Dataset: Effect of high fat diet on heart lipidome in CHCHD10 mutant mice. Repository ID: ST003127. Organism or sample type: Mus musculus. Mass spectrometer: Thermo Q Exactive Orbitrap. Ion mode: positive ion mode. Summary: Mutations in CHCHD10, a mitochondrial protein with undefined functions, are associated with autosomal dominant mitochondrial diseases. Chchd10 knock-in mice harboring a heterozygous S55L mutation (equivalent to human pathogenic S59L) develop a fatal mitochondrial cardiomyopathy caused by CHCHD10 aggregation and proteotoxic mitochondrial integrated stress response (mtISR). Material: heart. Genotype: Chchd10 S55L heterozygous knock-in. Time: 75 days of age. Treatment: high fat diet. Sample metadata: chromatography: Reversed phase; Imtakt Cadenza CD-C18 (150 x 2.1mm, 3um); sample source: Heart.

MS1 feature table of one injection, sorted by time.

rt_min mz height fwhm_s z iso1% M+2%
24.64 662.948 7.6e5 17 - - -
24.64 992.749 6.7e5 7 1 83 -
24.66 1038.940 1.6e6 16 - - -
24.66 893.791 1.4e6 10 1 88 -
24.66 986.854 1.4e6 14 1 74 -
24.66 1022.911 8.9e5 5 1 55 -
24.66 966.734 7.7e5 7 - - -
24.66 338.341 6.6e5 19 - - -
24.66 611.539 6.5e5 7 - - -
24.66 792.553 5.7e5 12 - - -
24.66 993.863 5.0e5 10 - - -
24.68 1006.877 5.2e6 17 1 69 -
24.68 942.845 4.9e6 13 1 74 -
24.68 959.802 4.7e6 11 1 55 -
24.68 858.790 4.1e6 12 1 60 -
24.68 832.774 1.2e6 12 1 59 -
24.68 996.893 9.3e5 12 - - -
24.68 867.776 7.4e5 10 1 68 -
24.68 1036.925 6.6e5 7 1 84 -
24.68 627.534 6.4e5 27 - - -
24.68 976.780 5.7e5 7 - - -
24.68 834.754 4.8e5 34 - - -
24.68 651.533 3.3e5 12 - - -
24.70 915.775 1.7e6 12 1 64 -
24.70 985.819 1.4e6 11 - - -
24.70 870.757 5.2e5 11 1 60 -
24.70 1064.956 5.0e5 10 - - -
24.70 863.745 4.5e5 7 - - -
24.70 896.807 4.4e5 7 1 68 -
24.70 663.948 3.3e5 11 - - -
24.72 895.769 1.2e6 8 - - -
24.72 1039.943 1.2e6 12 - - -
24.72 1024.926 1.1e6 10 1 71 -
24.72 921.785 8.1e5 10 - - -
24.72 1011.912 6.1e5 7 - - -
24.72 869.757 5.8e5 7 - - -
24.72 835.757 4.3e5 4 - - -
24.72 760.583 4.0e5 24 - - -
24.72 1012.870 3.9e5 11 - - -
24.72 769.556 3.2e5 7 - - -
24.72 947.796 2.9e5 7 - - -
24.74 975.775 8.1e5 10 - - -
24.74 388.342 6.4e5 193 - - -
24.74 997.896 5.6e5 10 - - -
24.74 974.817 5.0e5 7 - - -
24.74 853.724 3.2e5 6 - - -
24.76 1032.891 1.4e6 22 1 71 -
24.76 589.555 1.3e6 12 - - -
24.76 891.777 1.2e6 8 1 64 -
24.76 535.508 5.6e5 8 - - -
24.76 939.775 4.9e5 10 - - -
24.76 1013.874 4.3e5 11 - - -
24.76 793.557 3.8e5 17 - - -
24.76 717.636 3.6e5 8 - - -
24.76 1058.907 3.5e5 12 - - -
24.76 570.458 3.0e5 8 - - -
24.76 736.062 2.9e5 7 - - -
24.76 844.741 2.9e5 5 - - -
24.78 808.774 1.9e6 10 1 62 -
24.78 587.540 1.8e6 8 1 47 -
24.78 865.761 1.6e6 10 1 63 -
24.78 695.573 1.5e6 8 1 54 -
24.78 564.543 1.1e6 18 - - -
24.78 673.591 1.0e6 8 - - -
24.78 889.834 4.9e5 7 - - -
24.78 653.550 3.7e5 4 - - -
24.78 814.665 3.6e5 16 - - -
24.78 967.807 2.6e5 6 - - -
24.80 843.779 1.1e6 10 1 50 -
24.80 839.746 6.5e5 7 - - -
24.80 977.782 4.0e5 7 - - -
24.80 821.741 3.9e5 7 - - -
24.82 968.859 1.6e6 22 1 71 -
24.82 561.524 1.6e6 10 1 49 -
24.82 631.565 1.6e6 7 1 39 -
24.82 951.775 1.4e6 14 1 71 29
24.82 537.524 1.1e6 13 1 48 -
24.82 870.797 6.7e5 17 - - -
24.82 509.492 2.5e5 8 - - -
24.84 1014.939 4.2e6 11 1 68 29
24.84 1000.924 3.4e6 11 1 70 -
24.84 934.873 3.0e6 12 - - -
24.84 988.868 2.3e6 13 1 70 -
24.84 1040.956 9.6e5 11 1 78 -
24.84 905.955 8.9e5 10 - - -
24.84 590.558 7.3e5 8 - - -
24.84 994.875 7.2e5 20 1 80 -
24.84 661.952 5.9e5 23 - - -
24.84 1026.938 5.6e5 30 1 86 -
24.84 634.539 5.1e5 5 - - -
24.84 945.903 3.8e5 7 - - -
24.84 898.822 3.7e5 17 - - -
24.86 946.876 4.7e6 16 1 75 -
24.86 962.852 4.2e6 20 1 75 -
24.86 925.760 3.8e6 12 1 52 30
24.86 604.538 1.9e6 12 - - -
24.86 905.759 1.7e6 23 - - -
24.86 941.793 1.5e6 18 1 74 -
24.86 578.522 1.3e6 12 - - -
24.86 905.910 1.3e6 8 - - -
